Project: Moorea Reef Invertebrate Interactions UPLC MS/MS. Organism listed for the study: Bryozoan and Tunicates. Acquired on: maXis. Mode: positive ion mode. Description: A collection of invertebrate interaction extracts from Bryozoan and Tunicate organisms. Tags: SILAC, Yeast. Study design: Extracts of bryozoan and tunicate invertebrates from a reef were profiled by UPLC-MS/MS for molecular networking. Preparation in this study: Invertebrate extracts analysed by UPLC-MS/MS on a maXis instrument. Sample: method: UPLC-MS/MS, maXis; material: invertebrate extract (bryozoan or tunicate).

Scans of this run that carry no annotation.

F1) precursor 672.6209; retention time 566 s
mz,intensity
126.8674,10
140.0523,10
226.9505,10
231.2207,10
242.9120,10
262.2492,12
263.2559,13
265.2191,10
272.2601,13
274.2651,10
283.2893,11
336.2296,12
516.4792,64
517.4825,25
518.4966,22
534.4880,100
535.4861,37
536.5084,26
610.4531,10
669.6495,11
670.4642,17
672.6129,84

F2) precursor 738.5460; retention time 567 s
mz,intensity
120.9639,20
147.1230,21
164.0073,47
168.0780,18
168.1476,21
173.0914,19
174.9359,18
184.0726,100
226.9521,20
252.8665,20
255.1107,21
292.2272,19
293.2787,21
329.2635,19
430.9078,24
680.4508,26
681.4586,39
695.4996,62
696.4899,21
735.5981,19
736.4338,19
738.5386,34

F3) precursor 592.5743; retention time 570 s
mz,intensity
104.9295,19
158.9608,35
255.2472,20
267.0554,18
271.2419,20
273.0793,19
283.2625,100
284.2730,25
304.2935,18
320.2882,19
336.1855,19
336.3248,95
336.3704,17
337.3298,48
347.2780,17
393.3617,19
419.3880,22
438.4880,17
530.3537,18
532.4077,17
589.8831,21
589.9186,21

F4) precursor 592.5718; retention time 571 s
mz,intensity
73.9199,11
113.0806,12
133.0866,13
142.9373,20
199.7976,12
211.0601,12
252.8725,12
260.9057,15
264.2802,12
265.2738,11
283.2619,67
284.2691,18
285.2692,20
291.2417,12
336.3239,92
337.3285,20
344.8506,11
398.0776,11
442.8132,11
582.9719,11
590.9075,11
592.5643,100

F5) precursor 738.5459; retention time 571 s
mz,intensity
86.1086,14
135.1181,15
164.0105,15
173.9742,12
179.1792,15
184.0374,13
184.0731,100
226.9530,26
228.2209,14
257.2222,17
275.2628,12
361.2671,12
382.3322,18
387.2591,12
430.9238,14
542.4907,17
598.5467,20
599.5667,16
671.8235,14
695.4948,20
696.4908,18
735.6047,17

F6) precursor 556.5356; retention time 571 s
mz,intensity
102.0935,16
122.0832,17
216.9241,23
226.9531,33
238.9169,19
242.2580,17
256.2585,15
257.2688,19
283.2613,74
283.3464,19
284.2968,50
288.3029,20
297.2769,46
311.2932,100
312.3020,25
313.3051,19
320.8721,16
340.0731,20
421.1614,15
441.3093,18
488.3863,17
554.5486,32

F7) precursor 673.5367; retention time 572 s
mz,intensity
147.1157,7
156.0392,11
219.2104,7
226.9458,9
262.2481,16
263.2560,7
280.2646,16
342.2112,7
500.4810,61
501.4804,21
516.4733,8
516.5125,14
518.1263,7
518.4906,100
518.5558,10
519.4954,68
520.4965,14
534.4957,20
536.4031,7
598.4659,12
670.4351,9
670.4875,9

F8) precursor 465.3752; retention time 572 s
mz,intensity
123.0389,11
127.0331,11
159.9302,14
161.1272,13
177.1605,13
234.1543,10
236.2376,17
277.1237,12
291.1366,12
311.1423,15
331.1680,10
337.2073,16
349.1820,13
352.8450,11
362.7507,12
393.2788,13
462.3268,12
462.8401,15
463.2638,17
463.3063,22
463.3542,100
463.4265,11

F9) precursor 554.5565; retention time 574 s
mz,intensity
66.0108,14
106.0837,12
127.1406,12
133.1164,13
158.9623,10
216.9152,20
228.2268,11
255.2565,13
267.0877,12
270.2746,28
283.2616,35
284.2921,38
285.2955,15
285.3218,12
286.2935,11
297.2752,45
311.2910,100
312.2950,28
313.2929,15
441.2936,19
528.2803,12
551.3630,20

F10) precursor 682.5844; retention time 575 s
mz,intensity
138.1333,48
226.9476,43
263.1271,46
265.0989,40
306.1732,47
311.3071,46
312.3397,44
316.1157,38
343.2679,40
352.9346,50
359.3191,47
524.4838,47
530.4894,100
540.4551,48
543.5028,41
545.5115,40
546.5206,70
645.3795,42
679.5632,42
680.1233,57
680.5466,52
680.6055,65

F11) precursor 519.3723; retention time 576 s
mz,intensity
184.8886,11
200.9579,15
345.1926,14
347.2894,12
362.9329,11
363.1603,11
400.3593,11
407.2411,56
407.3179,15
408.2556,18
409.2349,14
451.3509,19
454.3051,15
455.3359,11
459.3810,12
461.3654,16
476.3698,11
477.3340,14
500.4781,13
517.2731,12
517.4586,12
519.3663,100

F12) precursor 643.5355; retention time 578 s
mz,intensity
66.9596,29
104.1060,33
107.0837,33
138.0305,29
146.9999,30
208.1228,32
226.9548,31
262.2501,45
284.2916,47
312.3174,44
313.3882,31
340.3538,100
341.3590,72
344.9837,29
419.3431,31
500.4832,30
501.4853,45
518.4931,37
519.5035,29
597.4368,29
600.5250,31
643.5352,87

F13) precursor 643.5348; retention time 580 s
mz,intensity
95.9109,27
135.1158,27
205.1181,30
226.9505,38
266.1947,30
280.2543,30
284.2925,30
312.3235,57
340.3535,77
340.3924,28
341.3535,31
439.1447,34
498.8150,29
500.4885,37
507.3535,28
518.4955,43
519.5065,41
520.5075,29
588.4548,27
601.4485,27
640.5150,33
643.5331,100

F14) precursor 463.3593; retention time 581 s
mz,intensity
137.0719,14
158.9629,14
179.1011,13
197.1475,12
233.1481,12
239.1417,16
255.1679,12
282.1595,18
291.1538,16
299.1323,15
325.9013,13
348.7253,19
375.2441,11
390.3342,14
404.2728,13
418.3299,12
420.2766,11
427.7428,16
436.5080,11
461.2757,14
461.3413,29
463.3537,100

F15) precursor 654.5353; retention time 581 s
mz,intensity
107.0859,70
113.0976,74
119.0853,51
150.0298,49
158.9634,52
175.0333,49
176.9356,51
201.2540,65
229.9129,63
240.2441,55
243.1786,57
269.1561,63
271.0750,49
278.2478,60
284.2783,100
328.2718,61
338.3434,56
379.9360,53
499.3707,53
538.2893,63
585.4349,53
651.5662,69

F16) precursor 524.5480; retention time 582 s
mz,intensity
97.0990,27
184.8886,25
215.1044,21
217.1219,24
239.2324,22
240.2679,100
241.2725,31
252.8898,26
258.2806,82
268.2997,71
269.3067,50
283.2601,64
284.2853,22
286.3090,43
286.3445,24
311.2943,44
312.3003,31
334.8560,21
457.3372,24
521.3871,30
522.7823,27
524.5421,46

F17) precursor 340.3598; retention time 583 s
mz,intensity
102.0941,11
116.1094,18
132.9859,10
139.1476,9
147.1159,14
170.1499,16
181.1513,8
186.1810,18
200.2003,27
201.2034,10
203.0584,9
217.1162,12
231.1452,11
256.2622,8
265.1123,11
270.2865,10
300.6859,13
338.2203,8
340.3601,100

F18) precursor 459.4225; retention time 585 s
mz,intensity
135.1182,91
158.9638,100
191.1171,87
207.0455,83
221.8540,83
230.2206,62
261.1598,77
262.1249,68
345.2647,58
347.1743,60
395.2813,77
400.2875,68
401.1793,53
401.3307,55
417.3011,64
418.2809,72
418.3175,70
425.3765,53
457.3113,94
457.3539,70
457.4031,72
459.4178,100

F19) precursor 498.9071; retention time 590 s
mz,intensity
94.9704,14
136.0630,13
158.9643,100
159.9678,18
162.1259,14
220.1714,13
226.9500,40
227.9745,13
230.9254,16
237.1647,12
243.2186,10
295.0113,9
314.2582,13
386.1873,11
398.1808,17
439.3585,10
461.3338,18
462.2708,11
462.3436,21
463.2378,11
496.3261,14
496.3700,9

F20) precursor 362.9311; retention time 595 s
mz,intensity
90.9799,23
119.0977,31
122.0922,32
154.9369,30
158.9629,100
175.0544,42
184.1672,31
198.1427,21
277.1306,29
284.2784,9
316.1869,17
361.2336,27
361.2639,35

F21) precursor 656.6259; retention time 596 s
mz,intensity
189.9803,26
208.9442,24
225.7667,29
226.9552,48
244.1470,30
253.1889,26
283.2728,30
301.2133,28
312.3291,29
318.2588,34
344.3227,25
373.8656,24
375.2552,25
500.4375,24
501.4703,26
502.4908,25
512.4734,26
586.4937,25
590.5466,45
654.4958,36
654.5756,26
656.6179,100

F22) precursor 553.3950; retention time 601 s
mz,intensity
158.9684,13
162.1261,11
216.9207,22
226.9473,11
263.1404,15
263.1941,16
266.2875,16
271.1306,12
276.2747,13
280.2784,12
293.1800,13
301.2516,12
307.7243,12
313.1798,100
314.1843,11
315.1669,12
367.2539,13
420.8518,13
499.3396,15
550.6273,21
551.2690,11
551.3458,31

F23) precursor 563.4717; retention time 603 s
mz,intensity
105.0722,8
123.0433,8
158.9634,53
226.9507,72
261.3301,9
283.2605,48
283.2938,9
284.2941,100
286.3309,9
302.3245,10
311.2926,62
312.3252,37
452.3611,8
455.3951,8
463.3539,8
502.4420,8
503.4436,16
530.3308,7
559.9091,8
561.3948,13
561.4641,10
563.4702,20

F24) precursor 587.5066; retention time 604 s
mz,intensity
135.1182,21
176.0715,18
226.9493,25
256.2617,24
284.2931,100
285.3011,21
289.1413,14
312.3260,82
328.3149,14
365.1413,14
390.2201,19
402.3035,14
445.3535,15
459.4191,25
498.4687,14
529.4548,25
567.1376,15
569.4875,18
572.4884,15
584.5621,24
585.4854,28
585.5622,15

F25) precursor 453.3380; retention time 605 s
mz,intensity
109.1020,14
120.0743,8
135.0836,11
141.1489,9
152.8962,17
158.9734,8
161.1299,13
179.0505,11
180.1327,10
181.9498,10
187.0358,100
188.0382,12
190.9714,10
191.1859,11
205.0519,8
215.1190,12
238.1431,15
257.2468,14
271.2027,8
385.3042,10
436.2504,11
450.2782,12

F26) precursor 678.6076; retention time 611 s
mz,intensity
162.0274,41
165.8549,21
226.9504,69
268.9571,33
283.2296,21
336.9252,20
341.2445,24
342.1895,23
382.3279,20
395.3012,21
413.3250,26
522.4639,23
533.5330,20
608.4474,24
612.4852,32
613.4866,32
615.4803,21
675.4275,35
676.4307,22
676.4915,26
676.6635,28
678.5976,100

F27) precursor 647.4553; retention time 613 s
mz,intensity
164.9202,13
175.1359,12
213.0742,13
214.0777,12
226.9519,25
281.2682,14
309.0379,12
320.8582,14
347.2893,12
407.2657,13
425.2166,13
473.9287,13
488.4560,14
491.3186,13
506.5119,17
538.3723,17
557.4927,13
589.4474,19
590.4514,14
644.5568,13
645.5308,31
647.4525,100

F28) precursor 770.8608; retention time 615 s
mz,intensity
153.0637,11
184.0754,20
226.9511,100
251.0948,11
258.2211,14
276.2454,11
286.9577,11
287.2880,14
294.9441,22
295.9352,18
333.2497,12
356.3064,11
362.9249,53
385.2843,16
430.9138,56
498.9849,12
566.8972,11
701.5021,13
705.4795,13
729.5023,11
767.6035,16
768.5940,16

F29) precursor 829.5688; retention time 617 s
mz,intensity
62.0722,35
104.0251,32
147.0919,32
155.1327,39
177.1079,42
226.9526,58
239.1790,44
343.2247,42
352.8942,35
362.9167,32
391.2195,40
419.3043,33
562.5158,41
643.8209,36
714.7587,34
730.6765,37
765.5839,34
769.4814,100
770.4988,38
790.1439,73
827.5694,63
827.6515,35

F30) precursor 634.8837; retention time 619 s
mz,intensity
90.9764,7
158.9644,10
180.9485,7
226.9507,100
227.9545,14
235.1273,6
236.7526,6
244.9601,6
269.8494,7
286.2379,6
294.9523,7
312.2991,7
338.3458,7
361.2993,8
362.9210,18
382.3663,7
509.5266,6
551.5515,6
599.3976,6
610.5663,7
631.4718,32
632.4830,26

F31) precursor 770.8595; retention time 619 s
mz,intensity
158.9616,17
173.1524,9
184.0746,19
196.0770,10
226.9510,100
227.9517,17
294.9389,21
347.2228,9
362.9263,53
363.9255,8
430.9143,28
443.4268,11
565.5876,9
612.5879,12
700.3384,9
703.4564,41
704.4606,21
705.4723,11
706.4704,9
752.5930,9
767.5872,11
768.5861,13

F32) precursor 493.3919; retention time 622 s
mz,intensity
158.9661,27
241.2473,23
247.1245,27
252.1304,30
265.1383,17
269.1337,48
270.1362,32
272.0159,16
298.9193,18
312.3228,24
332.8865,18
355.1509,18
357.1478,21
381.2589,93
382.2661,18
407.3866,25
433.2152,24
469.2430,23
491.3138,52
491.3440,24
491.4162,21
493.3851,100

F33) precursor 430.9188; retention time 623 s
mz,intensity
90.9769,14
95.8740,9
123.0566,16
124.0381,14
125.0192,11
134.8917,20
136.1142,15
158.9647,100
160.8295,12
193.0936,13
205.1125,12
214.0845,13
226.9514,35
277.1304,14
287.8845,15
289.2089,11
311.2914,11
317.1352,12
373.2009,14
389.2738,12
429.1918,10
429.3123,14

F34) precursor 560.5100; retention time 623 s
mz,intensity
91.0538,35
122.0965,43
126.1269,33
151.1109,33
157.0582,36
163.0060,31
163.1454,33
213.1397,33
228.1279,36
241.1945,52
254.2822,32
259.2276,87
276.2301,67
284.2078,34
284.2979,46
301.2101,33
325.0615,32
360.3758,36
557.5067,46
558.3382,36
558.4440,32
558.4911,100

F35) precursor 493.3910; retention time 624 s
mz,intensity
126.9457,71
137.0623,100
158.9633,50
168.1811,52
204.1082,79
221.0815,66
226.9578,74
235.1781,78
267.8849,72
281.1713,55
305.2589,95
319.2177,57
349.1896,66
363.1980,78
381.2540,86
394.2301,76
405.3692,62
431.2174,88
431.3537,71
474.8990,62
475.2415,71
491.2918,71

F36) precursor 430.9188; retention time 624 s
mz,intensity
90.9818,24
133.1029,27
158.9629,100
184.8967,31
191.1089,27
203.1008,25
226.9514,40
297.1233,22
298.3485,18
299.3594,27
311.7990,27
313.0611,18
327.9549,19
345.2797,25
360.2439,26
371.2249,20
372.7402,30
373.2050,19
373.2434,19
386.1449,19
387.1970,18
387.2914,28

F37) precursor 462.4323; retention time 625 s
mz,intensity
75.9117,78
129.0565,82
132.9859,67
158.9635,82
163.0696,73
191.0677,64
201.1638,82
205.1190,60
221.1497,85
226.9490,58
244.0728,78
259.1313,80
277.1439,67
307.1489,78
326.2713,82
329.2492,64
333.1621,87
400.2479,84
401.3668,62
443.3413,100
445.2657,62
447.2278,69

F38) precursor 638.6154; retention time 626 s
mz,intensity
102.0947,17
123.0391,16
145.1061,21
158.9636,18
202.0846,20
226.9527,100
227.9555,28
239.1266,15
255.2190,18
269.1270,16
284.1210,19
311.3148,18
315.1941,18
365.1457,17
521.8100,16
536.3351,16
555.5040,17
596.4632,17
631.7803,16
635.5810,32
636.4674,22
636.5803,20

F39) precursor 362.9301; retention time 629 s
mz,intensity
63.9651,17
90.9765,20
101.1403,14
133.9625,12
137.0906,16
145.8953,17
158.9650,100
203.0979,13
223.0913,15
226.9492,24
233.0784,17
235.1264,11
249.1828,14
251.2151,12
295.1894,11
303.1603,14
303.2330,15
304.1099,16
315.1691,14
361.1949,13
361.2365,32
361.2660,24

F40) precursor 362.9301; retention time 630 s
mz,intensity
90.9749,34
91.0519,35
117.9413,4
126.1223,10
158.9611,92
159.2016,13
160.1465,7
160.9959,19
226.9475,100
229.8433,24
248.0942,12
275.1472,26
291.1637,35
297.7438,34
301.2104,27
345.2127,27
357.1094,5
359.4435,8
361.2332,35
361.2747,38

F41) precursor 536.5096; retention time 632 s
mz,intensity
94.0618,15
109.1062,17
120.9848,13
129.9868,15
131.8986,13
158.8331,15
158.9659,24
163.0747,14
245.2269,22
250.2476,13
256.2654,14
262.2516,100
280.2628,30
359.0293,13
377.2001,15
389.2975,13
473.4483,17
489.7945,15
533.4152,17
534.3235,15
534.4159,21
534.4799,23

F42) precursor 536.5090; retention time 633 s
mz,intensity
107.0469,58
115.0777,78
123.0391,54
123.1230,57
129.9847,62
133.0984,75
221.1085,57
227.9481,54
228.1794,63
256.2729,61
257.0303,66
257.2631,58
262.2511,100
268.9607,58
281.2685,61
284.2954,54
349.1604,68
363.3123,54
367.1895,55
398.2215,70
472.3113,70
533.3958,82

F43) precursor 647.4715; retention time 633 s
mz,intensity
200.9581,25
205.1356,26
216.1268,25
226.9484,29
253.1916,28
307.2399,30
309.2722,25
357.2418,24
404.9095,24
424.4301,27
460.4095,28
507.5068,25
508.8116,25
529.3931,27
533.4693,25
545.4571,30
579.5351,26
628.3556,29
644.6107,26
645.4900,36
645.5655,100
647.4640,36

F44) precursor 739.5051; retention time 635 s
mz,intensity
130.1523,34
158.9643,79
216.1849,40
226.9498,63
227.9537,34
265.9579,38
271.1141,36
291.1333,34
293.2888,36
301.1030,34
353.0581,36
362.9318,57
365.3074,74
392.2973,43
400.1004,33
430.9150,100
576.5024,33
670.5018,35
694.4838,34
706.4859,33
737.4894,47
737.6214,38

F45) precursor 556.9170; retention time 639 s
mz,intensity
189.1343,20
216.9218,36
218.9280,19
226.9512,33
227.9598,17
229.1957,19
282.9753,20
290.2653,18
362.9329,23
402.4234,24
421.1456,20
444.8819,21
483.4676,21
486.1390,21
513.0054,24
515.3778,18
525.8792,20
554.3384,19
554.3761,28
554.6131,18
554.8829,22
556.9091,100

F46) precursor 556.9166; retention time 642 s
mz,intensity
110.0950,31
158.9661,35
175.1488,35
186.1263,29
216.9237,42
226.9475,100
286.8928,37
294.9258,29
308.9146,32
311.2867,33
318.3047,38
346.9923,33
362.9323,34
431.3448,36
456.0738,35
489.3755,30
521.2771,29
538.5191,41
554.4460,41
554.5466,31
554.8510,38
555.3452,30

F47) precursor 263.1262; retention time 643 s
mz,intensity
123.1114,37
161.8168,71
180.9834,100
219.8526,100

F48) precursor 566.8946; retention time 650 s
mz,intensity
98.0637,7
158.9648,38
193.0855,7
201.9290,8
226.9511,100
283.2635,24
284.2348,7
284.2927,31
285.2964,8
311.2929,33
312.3221,15
313.3284,10
319.7086,7
320.1782,9
364.2794,7
425.2292,6
445.2238,8
476.1181,7
489.3193,9
497.4350,7
537.3670,7
551.5074,7

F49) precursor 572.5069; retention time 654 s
mz,intensity
158.9659,27
216.9138,24
265.1478,27
283.2704,65
285.2957,36
312.3103,28
313.3109,39
321.1718,26
353.2227,23
365.2289,32
371.1697,39
371.2593,23
372.1556,35
445.3243,30
471.3732,26
511.4209,26
515.4048,24
527.4524,30
558.4371,25
569.5598,60
570.4853,30
572.5048,100

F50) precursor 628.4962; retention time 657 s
mz,intensity
99.0372,6
122.0945,7
193.0857,6
226.9510,11
230.2451,6
324.3525,7
332.2954,6
361.2435,8
373.2246,8
389.3412,7
439.3223,7
503.3708,8
560.5021,100
560.5854,9
561.5038,29
564.2058,7
565.7328,7
583.4681,8
586.4761,6
625.5180,6
626.5029,15
626.5948,11

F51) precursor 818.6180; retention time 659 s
mz,intensity
97.8628,30
147.1809,38
184.0733,52
205.1609,33
218.9103,32
224.1262,40
226.9534,100
243.9391,30
305.1929,35
330.2459,48
413.1470,34
465.2140,30
579.0269,31
619.5271,30
685.4563,31
685.6125,30
698.6889,34
750.4688,30
774.6234,36
816.5803,33
816.6948,34
818.6106,93

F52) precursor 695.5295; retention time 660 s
mz,intensity
122.0943,29
158.9608,33
218.9221,31
226.9513,100
235.1019,28
282.3198,28
331.7729,28
362.9213,27
363.9603,35
491.3801,36
515.4813,27
539.5726,30
560.5017,40
561.3218,28
561.5128,38
625.5507,47
628.5303,59
691.6249,29
692.5906,28
693.4307,39
693.5480,34
695.5249,91

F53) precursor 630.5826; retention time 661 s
mz,intensity
79.0859,13
158.9645,29
163.1483,12
165.0847,12
193.0881,9
226.9515,100
276.1909,13
276.9450,15
288.2659,10
332.2549,11
360.3456,10
464.8450,10
478.9037,11
525.3499,13
556.8353,10
560.5026,60
561.5054,10
571.4799,11
584.4235,10
628.5398,17
628.6042,19
630.5772,43

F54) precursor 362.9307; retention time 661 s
mz,intensity
90.9854,48
119.0867,31
150.9861,19
158.9634,100
214.7571,29
226.9516,26
252.8630,23
257.1253,13
276.1675,22
280.8743,16
303.1633,21
318.3758,4
329.1946,11
333.1870,31
341.7954,22
361.1923,35
361.2293,35
361.4032,37

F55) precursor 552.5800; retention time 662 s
mz,intensity
131.0888,39
133.0655,45
145.1028,51
160.1163,38
168.1396,38
171.9235,38
203.1458,44
229.7920,41
255.1771,37
268.3006,55
283.2594,49
286.3074,73
298.9152,68
301.1925,38
311.2970,48
314.3499,38
345.2126,39
373.2198,39
425.8644,43
549.3740,42
550.6243,87
552.5724,100

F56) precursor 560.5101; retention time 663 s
mz,intensity
107.0877,38
123.0365,61
125.0345,38
147.1179,45
158.9606,42
226.9485,43
226.9754,37
259.2440,46
274.2539,97
277.1797,48
357.1729,52
377.1800,36
405.3325,38
431.3575,42
432.8496,46
488.8343,48
489.3094,40
490.3350,52
526.3297,36
557.4870,39
558.5018,44
560.5037,100

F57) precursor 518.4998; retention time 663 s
mz,intensity
110.1054,32
217.1918,43
223.0908,40
226.9532,100
262.2534,31
263.2463,35
282.2625,31
291.1125,31
298.9047,31
307.2214,31
334.3205,34
430.4447,53
453.7956,35
459.4184,34
461.4294,33
483.2917,33
485.2920,33
500.4836,48
501.4939,40
502.2897,31
515.2368,41
516.3865,35

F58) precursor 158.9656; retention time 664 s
mz,intensity
131.0567,37
145.0843,38
146.0826,100

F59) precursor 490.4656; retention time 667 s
mz,intensity
130.0529,24
158.9672,32
159.9685,28
217.0111,17
217.0843,28
226.9528,20
228.9495,30
240.9142,18
287.2007,23
289.2470,23
360.1919,25
362.1575,22
366.8967,19
419.2672,21
433.1662,17
433.2904,19
442.3671,32
475.2733,26
487.3543,23
488.3969,18
488.7970,19
490.4631,100

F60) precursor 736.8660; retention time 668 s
mz,intensity
150.1228,24
226.9515,100
335.2063,25
362.9249,33
378.9375,32
430.8925,24
430.9214,28
461.3111,27
477.3264,35
491.5977,22
498.8877,32
578.4973,29
598.1801,31
598.5283,24
599.5429,27
613.5210,42
630.8268,27
670.2443,28
671.5440,38
677.4675,25
702.8649,33
734.5656,29

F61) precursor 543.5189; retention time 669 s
mz,intensity
135.0005,34
209.0137,33
226.9522,28
237.1071,28
256.2672,29
275.0884,26
284.3021,29
307.1492,34
311.2908,49
317.8799,29
402.3481,26
403.3341,41
443.2412,28
486.3676,26
522.5555,28
523.5289,29
537.6994,34
538.7422,31
540.5414,28
541.4536,34
541.4999,81
543.5164,100

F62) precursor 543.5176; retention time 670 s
mz,intensity
59.0204,10
135.0004,14
177.1315,11
189.0905,11
191.1529,14
205.0499,13
226.9476,15
249.1639,9
268.9506,10
285.2953,11
287.8778,14
310.2730,12
311.2985,11
399.8738,10
492.2493,13
521.8185,14
540.8672,12
541.4040,11
541.5226,14
541.5388,14
541.8483,10
543.5110,100

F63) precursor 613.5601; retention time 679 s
mz,intensity
109.0980,43
158.9626,46
163.0723,46
193.9240,32
217.7993,39
249.7391,49
271.1342,57
284.2921,35
291.0320,34
301.2140,34
311.3000,48
312.3216,48
517.4982,32
532.3398,38
543.5171,32
557.4841,40
557.5827,37
570.4401,37
571.4397,40
572.4465,32
609.5182,33
611.5331,100
